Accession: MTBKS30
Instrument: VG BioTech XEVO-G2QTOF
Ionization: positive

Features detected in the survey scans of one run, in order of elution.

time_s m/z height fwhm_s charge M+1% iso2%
504 195.997 1.6e2 1 - - -
504 295.225 1.3e2 2 - - -
505 297.242 4.0e2 1 - - -
505 256.914 1.2e2 1 - - -
505 195.988 1.5e2 2 - - -
505 156.992 2.0e2 2 - - -
505 144.982 1.5e2 3 - - -
505 158.985 1.3e2 1 - - -
505 279.230 4.0e2 6 - - -
505 223.989 1.9e2 2 - - -
505 171.152 1.8e2 5 - - -
505 190.956 1.8e2 5 - - -
506 140.995 2.7e2 1 - - -
506 154.990 1.5e2 1 - - -
506 297.240 3.0e2 2 - - -
506 279.236 3.0e2 5 - - -
506 110.018 2.8e2 4 - - -
507 101.068 1.5e2 4 - - -
507 223.994 1.4e2 4 - - -
507 449.106 1.8e2 4 - - -
507 165.983 1.6e2 1 - - -
507 141.978 1.3e2 3 - - -
507 186.955 1.3e2 4 - - -
509 157.997 1.4e2 3 - - -
509 188.957 2.1e2 6 - - -
509 110.023 1.9e2 3 - - -
509 158.005 2.0e2 3 - - -
509 182.984 1.5e2 3 - - -
510 297.247 1.9e2 5 - - -
510 142.992 1.2e2 3 - - -
510 221.975 1.2e2 4 - - -
510 132.531 1.8e2 1 - - -
510 227.201 1.6e2 4 - - -
510 295.231 1.3e2 2 - - -
510 190.959 2.0e2 7 - - -
510 156.988 1.6e2 2 - - -
511 281.246 3.3e2 2 - - -
511 227.206 1.3e2 2 - - -
511 91.506 1.2e2 3 - - -
511 171.144 1.3e2 3 - - -
511 221.972 1.2e2 2 - - -
511 213.185 2.0e2 2 - - -
511 158.001 1.7e2 3 - - -
511 280.233 1.6e2 2 - - -
511 165.985 1.4e2 2 - - -
511 355.108 1.4e2 2 - - -
512 211.171 1.8e2 2 - - -
512 182.963 2.0e2 6 - - -
512 251.196 1.9e2 2 - - -
512 195.991 1.3e2 2 - - -
512 186.955 1.3e2 1 - - -
512 188.963 1.3e2 1 - - -
512 221.978 1.2e2 2 - - -
512 149.935 1.4e2 2 - - -
512 213.179 1.3e2 1 - - -
513 223.989 3.1e2 3 - - -
513 140.995 2.5e2 6 - - -
513 156.992 1.3e2 3 - - -
513 295.223 1.5e2 3 - - -
514 90.507 4.5e2 6 - - -
514 147.934 2.2e2 3 - - -
514 195.176 1.2e2 1 - - -
514 280.237 1.6e2 2 - - -
514 130.048 1.2e2 3 - - -
514 153.125 1.5e2 4 - - -
514 279.234 3.6e2 2 - - -
514 163.037 3.3e2 17 - - -
514 221.973 1.3e2 2 - - -
515 190.956 2.6e2 2 - - -
515 149.931 2.2e2 3 - - -
515 227.200 1.6e2 1 - - -
515 213.181 1.7e2 2 - - -
515 149.926 1.4e2 2 - - -
515 178.987 1.4e2 2 - - -
515 297.241 3.2e2 2 - - -
515 91.505 2.0e2 2 - - -
515 163.032 1.2e2 2 - - -
515 110.022 2.0e2 1 - - -
515 298.245 1.3e2 1 - - -
516 186.984 2.6e2 6 - - -
516 163.041 2.4e2 4 - - -
516 147.933 1.9e2 1 - - -
516 186.956 1.6e2 2 - - -
517 293.215 1.3e2 4 - - -
517 130.964 1.2e2 2 - - -
517 190.958 1.5e2 3 - - -
517 297.235 2.0e2 2 - - -
517 227.198 2.3e2 5 - - -
517 91.503 2.3e2 4 - - -
519 156.989 2.8e2 3 - - -
519 131.531 2.5e2 3 - - -
519 449.105 2.4e2 2 - - -
519 99.512 1.4e2 3 - - -
519 279.229 3.3e2 4 - - -
519 130.005 1.6e2 3 - - -
520 142.993 1.3e2 3 - - -
520 297.241 2.4e2 4 - - -
520 147.929 1.9e2 8 - - -
520 169.975 1.7e2 2 - - -
520 295.226 1.5e2 1 - - -
520 213.183 1.6e2 4 - - -
521 102.126 1.2e2 1 - - -
521 102.035 1.2e2 5 - - -
521 279.233 3.8e2 7 - - -
521 111.523 4.2e2 1 - - -
521 227.204 2.4e2 2 - - -
521 156.993 2.2e2 1 - - -
521 284.914 1.5e2 2 - - -
521 182.963 1.7e2 1 - - -
521 158.985 1.3e2 1 - - -
522 130.009 1.5e2 3 - - -
522 186.987 2.3e2 2 - - -
522 158.001 2.2e2 3 - - -
522 227.201 2.2e2 2 - - -
522 256.916 1.4e2 3 - - -
522 195.992 1.9e2 3 - - -
522 113.016 2.9e2 5 - - -
523 140.998 2.3e2 2 - - -
523 92.503 1.2e2 2 - - -
523 112.518 2.6e2 7 - - -
523 156.990 1.9e2 4 - - -
523 163.040 2.6e2 5 - - -
523 91.500 1.5e2 2 - - -
524 165.980 1.3e2 3 - - -
524 188.956 2.1e2 5 - - -
524 223.990 2.2e2 2 - - -
525 329.248 1.4e2 4 - - -
525 178.989 1.3e2 3 - - -
525 163.036 2.8e2 4 - - -
525 131.532 2.2e2 6 - - -
525 147.928 1.8e2 2 - - -
525 85.075 1.6e2 2 - - -
525 109.522 1.5e2 3 - - -
525 188.952 1.4e2 4 - - -
525 99.512 1.2e2 2 - - -
525 223.986 2.4e2 3 - - -
526 102.033 1.3e2 2 - - -
526 91.503 3.4e2 1 - - -
526 279.229 3.3e2 3 - - -
526 281.246 2.8e2 2 - - -
526 149.929 1.6e2 6 - - -
526 142.991 1.6e2 1 - - -
526 101.071 1.7e2 2 - - -
526 449.102 1.4e2 2 - - -
527 156.990 3.0e2 1 - - -
527 141.980 2.0e2 3 - - -
527 190.959 1.9e2 6 - - -
527 227.201 1.3e2 3 - - -
527 153.128 1.6e2 2 - - -
527 221.976 1.3e2 3 - - -
528 171.146 2.2e2 3 - - -
530 149.933 2.0e2 6 - - -
530 297.079 1.6e2 3 - - -
530 195.993 1.6e2 1 - - -
530 165.985 1.4e2 3 - - -
531 227.197 1.6e2 1 - - -
531 111.523 4.0e2 1 - - -
531 85.077 1.9e2 2 - - -
531 169.973 1.5e2 2 - - -
531 130.966 1.3e2 4 - - -
531 182.965 1.2e2 3 - - -
531 163.037 2.3e2 2 - - -
531 284.914 1.6e2 1 - - -
531 114.017 1.5e2 2 - - -
531 102.125 1.2e2 2 - - -
532 279.234 3.4e2 5 - - -
532 186.955 1.4e2 3 - - -
532 195.992 1.9e2 5 - - -
532 281.255 1.8e2 1 - - -
532 149.931 1.5e2 2 - - -
532 140.997 1.5e2 1 - - -
533 256.914 1.2e2 3 - - -
533 225.186 1.3e2 1 - - -
533 158.965 2.4e2 2 - - -
533 171.154 1.3e2 2 - - -
533 251.203 1.2e2 1 - - -
533 131.536 1.7e2 2 - - -
534 147.930 2.8e2 2 - - -
534 354.091 1.2e2 2 - - -
534 281.247 2.7e2 5 - - -
534 91.506 2.0e2 2 - - -
534 158.962 3.0e2 7 - - -
534 140.995 2.2e2 2 - - -
535 297.244 3.2e2 7 - - -
535 329.253 1.5e2 3 - - -
535 143.959 1.4e2 3 - - -
535 130.007 1.2e2 2 - - -
535 158.005 1.5e2 1 - - -
535 143.979 1.3e2 2 - - -
535 186.989 1.4e2 2 - - -
535 186.978 2.2e2 3 - - -
535 149.931 1.6e2 2 - - -
535 101.070 1.4e2 2 - - -
536 279.232 3.6e2 5 - - -
536 130.049 1.7e2 2 - - -
536 165.988 1.3e2 1 - - -
536 256.915 1.2e2 1 - - -
537 297.250 2.1e2 2 - - -
537 227.202 1.6e2 1 - - -
537 113.020 2.3e2 2 - - -
537 195.995 1.5e2 7 - - -
537 147.932 2.1e2 4 - - -
537 182.966 1.6e2 3 - - -
537 251.202 1.4e2 1 - - -
537 156.992 1.8e2 10 - - -
537 128.950 1.5e2 2 - - -
538 223.986 2.3e2 3 - - -
540 85.077 1.9e2 3 - - -
540 140.998 1.7e2 5 - - -
540 186.982 3.2e2 9 - - -
540 149.930 2.0e2 3 - - -
540 165.982 1.6e2 6 - - -
540 255.230 1.2e2 5 - - -
540 114.017 1.2e2 3 - - -
540 129.510 1.3e2 3 - - -
540 106.083 1.2e2 1 - - -
541 256.914 1.3e2 3 - - -
541 241.213 1.3e2 5 - - -
541 188.959 2.4e2 12 - - -
541 113.017 4.0e2 1 - - -
541 284.915 1.7e2 6 - - -
541 101.067 1.3e2 2 - - -
541 297.237 2.2e2 2 - - -
542 227.199 1.3e2 1 - - -
542 99.513 1.3e2 3 - - -
542 101.071 1.3e2 5 - - -
542 112.517 3.3e2 1 - - -
542 163.039 2.5e2 2 - - -
542 297.243 1.7e2 3 - - -
542 113.014 2.6e2 2 - - -
542 110.020 2.6e2 2 - - -
542 281.248 2.5e2 2 - - -
542 129.513 1.2e2 3 - - -
543 221.974 1.9e2 3 - - -
543 143.959 1.5e2 4 - - -
543 149.933 1.5e2 3 - - -
543 131.537 1.4e2 2 - - -
543 142.992 1.3e2 3 - - -
543 163.036 2.7e2 1 - - -
543 140.994 2.3e2 2 - - -
543 90.501 2.1e2 2 - - -
543 213.187 1.6e2 4 - - -
543 281.244 2.7e2 2 - - -
543 223.983 1.4e2 4 - - -
543 355.095 1.4e2 1 - - -
543 279.237 2.3e2 2 - - -
543 153.126 1.8e2 2 - - -
543 85.076 1.5e2 2 - - -
543 158.001 1.3e2 2 - - -
544 147.930 2.5e2 4 - - -
544 182.964 1.4e2 1 - - -
544 227.204 1.3e2 2 - - -
544 148.058 1.3e2 7 - - -
544 188.955 1.3e2 3 - - -
544 286.907 1.2e2 3 - - -
544 223.992 2.5e2 1 - - -
544 195.995 1.8e2 1 - - -
545 186.978 2.6e2 3 - - -
545 171.148 1.4e2 11 - - -
545 279.239 2.4e2 1 - - -
545 141.983 3.8e2 11 - - -
545 297.239 2.5e2 2 - - -
545 156.994 2.4e2 1 - - -
545 91.505 2.2e2 8 - - -
545 190.957 2.1e2 7 - - -
546 213.189 1.3e2 1 - - -
546 163.037 2.4e2 2 - - -
546 153.129 1.8e2 2 - - -
546 221.974 1.5e2 1 - - -
546 255.234 1.4e2 3 - - -
547 227.199 1.2e2 3 - - -
547 195.993 1.5e2 2 - - -
548 149.936 1.5e2 2 - - -
548 355.097 1.5e2 1 - - -
548 110.020 2.3e2 2 - - -
548 241.217 1.9e2 1 - - -
548 156.989 2.0e2 8 - - -
548 129.514 1.2e2 4 - - -
548 285.330 1.8e2 1 - - -
548 281.245 2.3e2 4 - - -
548 520.348 1.7e2 3 - - -
548 255.238 1.2e2 3 - - -
549 163.044 1.7e2 3 - - -
549 131.533 2.6e2 3 - - -
550 297.241 2.1e2 3 - - -
550 241.219 1.7e2 3 - - -
551 209.195 1.3e2 3 - - -
551 200.202 3.9e2 3 - - -
551 140.995 3.6e2 1 - - -
551 149.021 2.0e2 1 - - -
551 147.929 1.7e2 6 - - -
552 284.337 1.9e2 2 - - -
552 130.050 1.5e2 1 - - -
552 99.514 1.6e2 1 - - -
552 102.033 1.5e2 2 - - -
552 171.148 1.4e2 1 - - -
552 143.958 1.2e2 3 - - -
552 279.232 3.2e2 9 - - -
552 223.990 3.1e2 5 - - -
552 113.020 1.7e2 2 - - -
552 195.997 1.9e2 2 - - -
552 147.933 1.9e2 3 - - -
552 213.186 1.5e2 10 - - -
553 188.955 1.8e2 3 - - -
553 200.197 1.7e2 3 - - -
553 131.531 1.7e2 2 - - -
553 158.006 1.7e2 3 - - -
553 130.007 1.2e2 1 - - -
553 149.931 3.2e2 2 - - -
553 281.249 2.0e2 2 - - -
553 149.024 2.0e2 2 - - -
554 112.518 3.6e2 4 - - -
554 255.234 2.2e2 2 - - -
554 115.964 1.7e2 3 - - -
554 284.912 1.7e2 3 - - -
554 241.216 1.5e2 2 - - -
554 256.916 1.6e2 3 - - -
554 158.960 2.2e2 4 - - -
554 221.973 2.0e2 1 - - -
555 153.129 1.6e2 2 - - -
555 186.955 1.2e2 1 - - -
555 143.959 1.9e2 3 - - -
555 90.503 4.1e2 3 - - -
555 129.513 1.4e2 3 - - -
555 142.991 1.4e2 3 - - -
555 101.070 1.2e2 2 - - -
556 141.981 2.5e2 2 - - -
556 163.036 1.9e2 2 - - -
556 165.983 1.8e2 3 - - -
556 284.330 1.2e2 2 - - -
556 113.017 3.3e2 2 - - -
556 188.959 2.6e2 4 - - -
556 147.932 1.8e2 3 - - -
556 110.019 2.0e2 1 - - -
556 182.961 1.9e2 3 - - -
557 188.955 2.5e2 2 - - -
557 256.915 1.5e2 2 - - -
557 279.222 1.2e2 2 - - -
557 158.986 1.5e2 2 - - -
558 158.958 2.1e2 2 - - -
558 223.984 1.6e2 2 - - -
558 281.246 2.5e2 3 - - -
558 182.960 2.0e2 1 - - -
558 449.117 2.0e2 1 - - -
559 153.128 1.6e2 2 - - -
559 125.963 1.2e2 1 - - -
559 255.234 2.3e2 5 - - -
559 147.930 2.0e2 4 - - -
559 284.913 1.8e2 4 - - -
559 185.986 1.4e2 4 - - -
559 112.520 2.5e2 3 - - -
559 190.956 1.9e2 10 - - -
561 256.920 1.2e2 5 - - -
561 91.504 3.3e2 7 - - -
561 195.992 1.5e2 9 - - -
561 171.150 2.6e2 3 - - -
561 142.988 1.9e2 1 - - -
561 132.530 1.4e2 3 - - -
561 130.051 1.4e2 3 - - -
562 195.997 2.4e2 1 - - -
562 101.070 2.0e2 3 - - -
562 297.233 1.4e2 3 - - -
562 326.376 2.5e2 5 - - -
562 188.961 1.5e2 5 - - -
562 279.231 2.9e2 2 - - -
562 255.230 2.1e2 2 - - -
562 131.534 2.0e2 1 - - -
563 140.996 3.5e2 4 - - -
563 267.174 1.8e2 1 - - -
563 223.988 2.9e2 2 - - -
563 284.913 2.3e2 1 - - -
563 109.098 1.6e2 2 - - -
563 165.982 1.5e2 1 - - -
564 279.234 3.2e2 2 - - -
564 281.243 2.2e2 2 - - -
564 182.987 1.2e2 2 - - -
564 221.980 1.4e2 2 - - -
565 449.116 1.7e2 3 - - -
565 129.513 1.7e2 3 - - -
565 158.959 2.1e2 5 - - -
565 326.384 1.5e2 3 - - -
565 106.087 1.6e2 1 - - -
565 221.972 1.5e2 2 - - -
566 163.040 3.3e2 6 - - -
566 188.956 2.0e2 3 - - -
566 110.020 1.9e2 3 - - -
566 132.534 2.2e2 2 - - -
567 182.960 2.2e2 4 - - -
567 160.981 1.3e2 6 - - -
567 256.914 1.8e2 1 - - -
567 235.169 1.4e2 3 - - -
567 449.111 1.2e2 2 - - -
568 147.932 2.4e2 2 - - -
568 223.988 2.4e2 8 - - -
568 158.962 3.7e2 2 - - -
568 188.964 1.9e2 2 - - -
568 280.236 1.2e2 2 - - -
568 281.248 2.9e2 4 - - -
568 132.532 1.6e2 4 - - -
568 160.985 1.3e2 3 - - -
